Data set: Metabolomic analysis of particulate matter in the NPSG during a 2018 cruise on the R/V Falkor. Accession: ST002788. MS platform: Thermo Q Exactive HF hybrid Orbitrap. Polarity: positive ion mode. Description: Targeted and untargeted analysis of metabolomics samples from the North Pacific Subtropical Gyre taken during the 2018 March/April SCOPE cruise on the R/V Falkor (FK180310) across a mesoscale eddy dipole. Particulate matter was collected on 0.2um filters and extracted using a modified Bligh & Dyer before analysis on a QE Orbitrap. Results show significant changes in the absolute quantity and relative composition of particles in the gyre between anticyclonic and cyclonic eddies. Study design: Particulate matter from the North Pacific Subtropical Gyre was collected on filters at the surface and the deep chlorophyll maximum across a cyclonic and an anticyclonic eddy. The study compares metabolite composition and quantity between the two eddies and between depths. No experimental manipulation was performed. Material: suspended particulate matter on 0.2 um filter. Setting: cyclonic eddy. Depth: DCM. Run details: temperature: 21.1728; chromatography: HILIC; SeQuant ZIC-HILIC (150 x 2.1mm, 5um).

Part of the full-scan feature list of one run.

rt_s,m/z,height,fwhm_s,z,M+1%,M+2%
1078,275.149,3.5e4,15,-,-,-
1080,95.050,7.5e4,21,-,-,-
1080,173.992,6.6e4,308,-,-,-
1080,167.071,5.2e4,86,-,-,-
1080,184.075,3.7e4,89,-,-,-
1083,436.254,3.8e4,46,-,-,-
1083,249.185,3.5e4,28,-,-,-
1083,153.127,3.4e4,32,-,-,-
1085,126.041,1.2e5,387,-,-,-
1085,165.114,3.7e4,93,-,-,-
1085,126.103,3.6e4,34,-,-,-
1086,238.988,8.8e4,225,-,-,-
1086,366.212,3.4e4,25,-,-,-
1087,94.547,1.5e5,29,-,-,-
1089,84.012,1.2e5,382,-,-,-
1089,280.176,3.7e4,65,-,-,-
1090,142.054,1.3e5,378,-,-,-
1090,209.154,4.0e4,58,-,-,-
1090,287.149,3.6e4,31,-,-,-
1092,143.030,4.0e4,78,-,-,-
1093,112.084,3.7e4,66,-,-,-
1095,127.112,3.7e4,32,-,-,-
1095,192.138,3.6e4,42,-,-,-
1097,221.023,1.1e5,306,-,-,-
1097,105.066,3.4e4,33,-,-,-
1099,153.033,8.8e4,330,-,-,-
1099,284.988,7.6e4,126,-,-,-
1099,297.170,3.4e4,5,-,-,-
1100,352.233,3.6e4,43,-,-,-
1100,140.067,3.5e4,89,-,-,-
1102,284.927,4.9e4,12,-,-,-
1103,102.128,1.7e5,188,-,-,-
1103,309.041,1.6e5,76,-,-,-
1103,246.134,3.4e4,16,-,-,-
1106,411.989,5.5e4,59,-,-,-
1106,316.175,3.7e4,23,-,-,-
1106,261.133,3.6e4,31,-,-,-
1107,142.123,3.5e4,46,-,-,-
1108,367.094,2.3e5,68,-,-,-
1108,157.979,5.9e4,255,-,-,-
